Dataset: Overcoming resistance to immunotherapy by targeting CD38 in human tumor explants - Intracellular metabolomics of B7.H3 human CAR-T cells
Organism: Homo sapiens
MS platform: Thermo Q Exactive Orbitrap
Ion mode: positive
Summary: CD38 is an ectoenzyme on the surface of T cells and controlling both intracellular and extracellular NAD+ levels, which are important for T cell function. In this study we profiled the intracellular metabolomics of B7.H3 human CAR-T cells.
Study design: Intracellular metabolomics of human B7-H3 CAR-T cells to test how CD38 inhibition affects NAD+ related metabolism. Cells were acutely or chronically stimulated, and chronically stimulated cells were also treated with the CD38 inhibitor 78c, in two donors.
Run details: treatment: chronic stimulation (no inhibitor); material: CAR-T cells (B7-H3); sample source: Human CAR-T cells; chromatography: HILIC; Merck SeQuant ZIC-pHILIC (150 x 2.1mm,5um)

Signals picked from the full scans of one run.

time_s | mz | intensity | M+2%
193 | 253.082 | 7.5e5 | -
193 | 218.066 | 6.5e5 | -
193 | 217.087 | 3.8e5 | -
193 | 189.066 | 2.5e5 | -
194 | 247.174 | 1.8e6 | -
194 | 245.113 | 1.5e6 | -
194 | 246.098 | 1.4e6 | -
194 | 218.083 | 1.4e6 | -
194 | 234.097 | 1.3e6 | -
194 | 171.150 | 1.3e6 | -
194 | 339.130 | 1.2e6 | -
194 | 156.029 | 8.0e5 | -
194 | 268.093 | 7.4e5 | -
194 | 189.083 | 7.0e5 | -
194 | 150.055 | 6.6e5 | -
194 | 230.103 | 6.5e5 | -
194 | 295.064 | 3.3e5 | -
194 | 146.081 | 3.1e5 | -
194 | 358.077 | 2.6e5 | -
194 | 263.096 | 2.4e5 | -
194 | 193.084 | 2.4e5 | -
195 | 257.114 | 8.4e5 | -
195 | 148.087 | 7.0e5 | -
195 | 198.077 | 5.6e5 | -
195 | 286.091 | 3.2e5 | -
195 | 313.151 | 3.1e5 | -
195 | 110.060 | 2.6e5 | -
195 | 351.167 | 2.5e5 | -
195 | 323.088 | 2.4e5 | -
196 | 256.130 | 5.9e5 | -
196 | 253.129 | 2.7e5 | -
197 | 172.061 | 2.3e6 | -
199 | 144.102 | 9.3e5 | -
199 | 269.046 | 3.1e5 | -
199 | 173.056 | 3.1e5 | -
200 | 98.072 | 2.3e6 | -
200 | 126.103 | 1.0e6 | -
200 | 212.056 | 5.2e5 | -
200 | 130.087 | 4.8e5 | -
200 | 148.097 | 2.3e5 | -
201 | 259.093 | 2.8e5 | -
202 | 244.155 | 6.3e5 | -
202 | 248.077 | 5.3e5 | -
202 | 214.119 | 4.2e5 | -
202 | 174.103 | 2.5e5 | -
203 | 196.108 | 1.5e6 | -
203 | 185.056 | 7.7e5 | -
203 | 260.077 | 5.0e5 | -
203 | 303.071 | 3.5e5 | -
203 | 363.130 | 3.3e5 | -
204 | 226.071 | 3.0e5 | -
204 | 321.120 | 2.9e5 | -
204 | 169.109 | 2.9e5 | -
204 | 128.034 | 2.7e5 | -
204 | 256.082 | 2.5e5 | -
204 | 330.082 | 2.4e5 | -
206 | 187.108 | 2.0e6 | -
206 | 255.098 | 5.4e5 | -
206 | 217.071 | 4.7e5 | -
206 | 255.034 | 4.4e5 | -
206 | 244.093 | 2.9e5 | -
207 | 194.093 | 1.8e6 | -
207 | 272.061 | 1.7e6 | -
207 | 343.131 | 9.8e5 | -
207 | 474.190 | 8.4e5 | -
207 | 430.100 | 8.2e5 | -
207 | 289.123 | 8.1e5 | -
207 | 325.129 | 6.3e5 | -
207 | 230.115 | 5.2e5 | -
207 | 277.016 | 4.2e5 | -
207 | 429.103 | 3.9e5 | -
207 | 346.079 | 3.1e5 | -
207 | 291.089 | 2.9e5 | -
207 | 312.119 | 2.8e5 | -
207 | 275.088 | 2.7e5 | -
207 | 102.092 | 2.6e5 | -
207 | 420.124 | 2.4e5 | -
208 | 207.124 | 1.9e6 | -
208 | 205.082 | 1.7e6 | -
208 | 245.077 | 5.6e5 | -
208 | 271.064 | 5.1e5 | -
208 | 309.099 | 3.2e5 | -
208 | 254.160 | 2.6e5 | -
209 | 254.064 | 5.9e5 | -
210 | 301.103 | 2.3e6 | -
210 | 274.092 | 9.0e5 | -
210 | 377.146 | 2.6e5 | -
211 | 239.067 | 1.9e6 | -
211 | 88.076 | 1.8e6 | -
211 | 256.093 | 6.6e5 | -
211 | 336.119 | 3.3e5 | -
213 | 144.066 | 2.1e6 | -
213 | 150.066 | 1.2e6 | -
213 | 126.103 | 9.7e5 | -
213 | 289.103 | 8.1e5 | -
213 | 273.072 | 7.1e5 | -
213 | 242.114 | 7.1e5 | -
213 | 153.114 | 4.9e5 | -
213 | 367.162 | 2.5e5 | -
213 | 172.072 | 2.4e5 | -
214 | 207.074 | 1.6e6 | -
214 | 342.140 | 4.2e5 | -
214 | 186.089 | 3.5e5 | -
214 | 295.054 | 2.9e5 | -
214 | 202.091 | 2.8e5 | -
214 | 200.165 | 2.4e5 | -
215 | 142.050 | 1.3e6 | -
215 | 261.048 | 8.8e5 | -
215 | 224.053 | 5.0e5 | -
215 | 285.108 | 4.7e5 | -
216 | 98.071 | 2.0e6 | -
216 | 169.097 | 1.2e6 | -
216 | 128.071 | 1.2e6 | -
216 | 310.104 | 6.3e5 | -
216 | 127.083 | 3.1e5 | -
216 | 185.084 | 2.9e5 | -
216 | 187.080 | 2.4e5 | -
216 | 400.245 | 2.4e5 | -
216 | 185.086 | 2.3e5 | -
217 | 127.050 | 1.4e6 | -
217 | 166.050 | 6.1e5 | -
217 | 314.135 | 5.8e5 | -
217 | 315.119 | 4.3e5 | -
217 | 113.067 | 3.4e5 | -
217 | 223.072 | 2.4e5 | -
219 | 182.045 | 1.3e6 | -
219 | 169.050 | 1.2e6 | -
219 | 227.055 | 6.0e5 | -
219 | 138.019 | 5.7e5 | -
219 | 206.066 | 3.4e5 | -
219 | 236.073 | 2.5e5 | -
220 | 103.050 | 3.5e5 | -
220 | 110.060 | 3.2e5 | -
220 | 233.077 | 2.5e5 | -
220 | 281.125 | 2.5e5 | -
221 | 114.068 | 3.9e5 | -
221 | 215.055 | 3.5e5 | -
221 | 177.099 | 2.7e5 | -
221 | 177.027 | 2.5e5 | -
222 | 232.155 | 2.2e6 | -
222 | 85.076 | 1.5e6 | -
222 | 121.040 | 8.5e5 | -
222 | 116.046 | 7.5e5 | -
222 | 271.075 | 7.3e5 | -
222 | 359.109 | 5.2e5 | -
222 | 102.066 | 5.0e5 | -
222 | 73.040 | 4.3e5 | -
222 | 128.084 | 3.0e5 | -
222 | 127.091 | 2.6e5 | -
223 | 235.069 | 2.4e6 | -
223 | 111.056 | 2.2e6 | -
223 | 152.071 | 1.7e6 | -
223 | 177.066 | 1.0e6 | -
223 | 229.119 | 8.2e5 | -
223 | 139.050 | 7.3e5 | -
223 | 127.082 | 3.3e5 | -
223 | 155.054 | 3.1e5 | -
223 | 134.060 | 2.5e5 | -
224 | 126.055 | 2.0e6 | -
224 | 116.071 | 4.9e5 | -
225 | 137.082 | 1.5e6 | -
225 | 118.123 | 1.3e6 | -
225 | 156.077 | 7.6e5 | -
225 | 140.107 | 6.4e5 | -
225 | 123.067 | 5.7e5 | -
225 | 260.113 | 3.5e5 | -
225 | 193.060 | 2.7e5 | -
225 | 124.040 | 2.4e5 | -
225 | 216.124 | 2.4e5 | -
225 | 290.087 | 2.4e5 | -
228 | 168.066 | 1.9e6 | -
228 | 165.066 | 1.8e6 | -
228 | 85.076 | 1.8e6 | -
228 | 152.082 | 1.6e6 | -
228 | 150.055 | 9.7e5 | -
228 | 103.087 | 7.8e5 | -
228 | 151.080 | 6.9e5 | -
228 | 210.088 | 6.7e5 | -
228 | 235.008 | 5.7e5 | -
228 | 269.047 | 5.5e5 | -
228 | 258.097 | 4.1e5 | -
228 | 240.087 | 3.6e5 | -
228 | 209.103 | 3.3e5 | -
228 | 246.061 | 2.4e5 | -
229 | 113.024 | 4.5e5 | -
229 | 338.099 | 4.4e5 | -
230 | 322.104 | 7.5e5 | -
230 | 75.055 | 6.6e5 | -
231 | 171.096 | 2.5e5 | -
232 | 216.087 | 2.1e6 | -
232 | 237.048 | 1.5e6 | -
232 | 196.064 | 1.0e6 | -
232 | 318.099 | 6.5e5 | -
232 | 187.080 | 3.2e5 | -
232 | 251.064 | 2.9e5 | -
234 | 197.056 | 1.8e6 | -
235 | 272.077 | 7.6e5 | -
235 | 318.130 | 2.5e5 | -
236 | 335.106 | 2.4e6 | -
236 | 343.064 | 1.3e6 | -
236 | 272.124 | 6.4e5 | -
236 | 344.118 | 3.5e5 | -
236 | 103.050 | 2.4e5 | -
237 | 310.113 | 1.6e6 | -
237 | 375.143 | 4.0e5 | -
238 | 243.061 | 1.1e6 | -
238 | 197.065 | 8.0e5 | -
238 | 297.128 | 4.9e5 | -
239 | 174.076 | 2.3e6 | -
239 | 217.082 | 2.1e6 | -
239 | 343.114 | 1.9e6 | -
239 | 127.050 | 1.7e6 | -
239 | 175.083 | 9.6e5 | -
239 | 200.092 | 7.8e5 | -
239 | 72.044 | 6.5e5 | -
239 | 214.109 | 2.7e5 | -
241 | 85.076 | 1.3e6 | -
241 | 394.146 | 6.8e5 | -
241 | 212.056 | 4.3e5 | -
241 | 365.096 | 3.4e5 | -
241 | 171.041 | 2.5e5 | -
242 | 154.050 | 6.6e5 | -
242 | 280.063 | 6.1e5 | -
242 | 344.067 | 2.5e5 | -
242 | 257.091 | 2.5e5 | -
242 | 156.102 | 2.4e5 | -
243 | 180.021 | 9.4e5 | -
244 | 180.151 | 1.2e6 | -
244 | 180.074 | 9.2e5 | -
244 | 205.087 | 6.9e5 | -
244 | 180.113 | 6.0e5 | -
244 | 443.146 | 3.2e5 | -
244 | 135.067 | 2.8e5 | -
244 | 237.087 | 2.7e5 | -
244 | 265.043 | 2.4e5 | -
245 | 103.087 | 1.6e6 | -
245 | 114.055 | 6.2e5 | -
245 | 391.175 | 5.4e5 | -
245 | 190.071 | 3.5e5 | -
245 | 319.114 | 3.3e5 | -
245 | 274.090 | 3.1e5 | -
245 | 108.056 | 2.5e5 | -
245 | 295.093 | 2.4e5 | -
246 | 367.152 | 2.0e6 | -
246 | 254.064 | 1.1e6 | -
246 | 301.041 | 6.7e5 | -
246 | 88.039 | 5.6e5 | -
246 | 471.127 | 3.8e5 | -
246 | 470.130 | 3.5e5 | -
246 | 253.081 | 2.8e5 | -
246 | 100.039 | 2.6e5 | -
248 | 241.082 | 6.7e5 | -
248 | 285.064 | 4.1e5 | -
248 | 207.087 | 3.5e5 | -
248 | 445.145 | 3.3e5 | -
248 | 221.104 | 2.8e5 | -
248 | 418.163 | 2.8e5 | -
248 | 286.057 | 2.7e5 | -
248 | 338.108 | 2.6e5 | -
249 | 137.082 | 2.4e6 | -
249 | 151.098 | 1.7e6 | -
249 | 154.098 | 1.7e6 | -
249 | 97.076 | 1.7e6 | -
249 | 193.109 | 1.3e6 | -
249 | 179.093 | 1.2e6 | -
249 | 155.093 | 1.2e6 | -
249 | 206.103 | 1.1e6 | -
249 | 156.077 | 9.7e5 | -
249 | 115.087 | 9.5e5 | -
249 | 164.093 | 8.8e5 | -
249 | 208.120 | 8.6e5 | -
249 | 72.044 | 8.4e5 | -
249 | 169.109 | 8.4e5 | -
249 | 139.098 | 8.2e5 | -
249 | 138.103 | 8.1e5 | -
249 | 192.087 | 8.0e5 | -
249 | 117.066 | 8.0e5 | -
249 | 181.109 | 7.8e5 | -
249 | 167.093 | 7.5e5 | -
249 | 144.113 | 7.5e5 | -
249 | 111.092 | 7.4e5 | -
249 | 178.109 | 6.6e5 | -
249 | 142.098 | 6.5e5 | -
249 | 145.097 | 6.5e5 | -
249 | 165.077 | 5.7e5 | -
249 | 131.082 | 5.6e5 | -
249 | 366.156 | 5.4e5 | -
249 | 195.088 | 5.4e5 | -
249 | 134.072 | 5.3e5 | -
249 | 189.113 | 4.8e5 | -
249 | 130.098 | 4.8e5 | -
249 | 153.114 | 4.7e5 | -
249 | 161.082 | 4.5e5 | -
249 | 223.119 | 4.4e5 | -
249 | 194.104 | 4.1e5 | -
249 | 219.124 | 4.0e5 | -
249 | 233.114 | 4.0e5 | -
249 | 183.088 | 4.0e5 | -
249 | 232.119 | 3.7e5 | -
249 | 263.124 | 3.6e5 | -
249 | 116.082 | 3.4e5 | -
249 | 236.114 | 3.3e5 | -
249 | 258.074 | 3.2e5 | -
249 | 203.220 | 2.9e5 | -
249 | 177.077 | 2.9e5 | -
249 | 141.103 | 2.8e5 | -
249 | 244.120 | 2.5e5 | -
249 | 181.145 | 2.4e5 | -
250 | 259.082 | 6.2e5 | -
250 | 327.119 | 4.6e5 | -
250 | 368.155 | 3.8e5 | -
251 | 444.143 | 1.2e6 | -
251 | 180.068 | 6.5e5 | -
251 | 180.106 | 5.4e5 | -
251 | 419.147 | 4.5e5 | -
252 | 136.062 | 1.2e6 | -
252 | 140.107 | 8.7e5 | -
253 | 202.069 | 1.3e6 | -
253 | 147.088 | 7.3e5 | -
253 | 224.094 | 3.8e5 | -
253 | 555.203 | 2.7e5 | -
253 | 306.030 | 2.4e5 | -
254 | 367.140 | 2.1e6 | -
254 | 283.064 | 1.5e6 | -
254 | 158.101 | 1.2e6 | -
254 | 490.121 | 1.2e6 | -
254 | 471.113 | 1.2e6 | -
254 | 180.153 | 1.1e6 | -
254 | 445.127 | 9.2e5 | -
254 | 217.105 | 6.2e5 | -
254 | 336.110 | 6.1e5 | -
254 | 362.038 | 5.6e5 | -
254 | 550.088 | 4.4e5 | -
254 | 660.159 | 4.2e5 | -
254 | 390.118 | 4.1e5 | -
254 | 392.288 | 3.6e5 | -
254 | 161.056 | 3.6e5 | -
254 | 285.044 | 3.5e5 | -
254 | 495.077 | 3.1e5 | -
254 | 229.056 | 2.8e5 | -
254 | 547.204 | 2.7e5 | -
256 | 386.147 | 2.3e6 | -
256 | 548.201 | 8.6e5 | -
256 | 307.026 | 8.0e5 | -
256 | 163.080 | 7.5e5 | -
256 | 275.087 | 6.8e5 | -
256 | 180.114 | 6.8e5 | -
256 | 271.113 | 6.0e5 | -
256 | 556.186 | 5.3e5 | -
256 | 391.102 | 4.1e5 | -
256 | 169.070 | 3.6e5 | -
256 | 659.163 | 3.5e5 | -
256 | 652.173 | 2.8e5 | -
256 | 249.024 | 2.7e5 | -
257 | 301.075 | 7.2e5 | -
257 | 351.110 | 4.2e5 | -
257 | 406.045 | 2.4e5 | -
258 | 180.098 | 2.0e6 | -
258 | 188.092 | 1.5e6 | -
258 | 203.053 | 1.3e6 | -
258 | 385.151 | 7.3e5 | -
258 | 489.125 | 7.1e5 | -
258 | 146.045 | 6.6e5 | -
258 | 331.131 | 6.0e5 | -
258 | 183.095 | 5.2e5 | -
258 | 380.049 | 3.9e5 | -
258 | 285.060 | 3.0e5 | -
259 | 143.087 | 4.5e5 | -
260 | 255.145 | 4.1e5 | -
260 | 191.082 | 2.9e5 | -
260 | 184.072 | 2.5e5 | -
261 | 164.056 | 5.3e5 | -
261 | 176.082 | 2.9e5 | -
263 | 137.082 | 1.7e6 | -
263 | 151.098 | 1.3e6 | -
263 | 72.045 | 9.8e5 | -
263 | 126.103 | 9.4e5 | -
263 | 217.120 | 5.9e5 | -
263 | 208.120 | 5.7e5 | -
263 | 202.109 | 5.5e5 | -
263 | 259.129 | 5.3e5 | -
263 | 191.093 | 4.8e5 | -
263 | 84.045 | 4.7e5 | -
263 | 234.135 | 3.0e5 | -
263 | 197.104 | 2.4e5 | -
264 | 168.066 | 1.3e6 | -
264 | 354.121 | 1.1e6 | -
264 | 111.092 | 7.5e5 | -
264 | 127.039 | 6.5e5 | -
264 | 290.124 | 4.2e5 | -
264 | 210.044 | 3.7e5 | -
264 | 192.124 | 3.3e5 | -
264 | 225.135 | 2.8e5 | -
264 | 237.087 | 2.8e5 | -
264 | 187.089 | 2.7e5 | -
265 | 327.130 | 1.2e6 | -
265 | 180.150 | 9.1e5 | -
265 | 341.098 | 4.2e5 | -
265 | 335.126 | 3.0e5 | -
265 | 392.167 | 2.6e5 | -
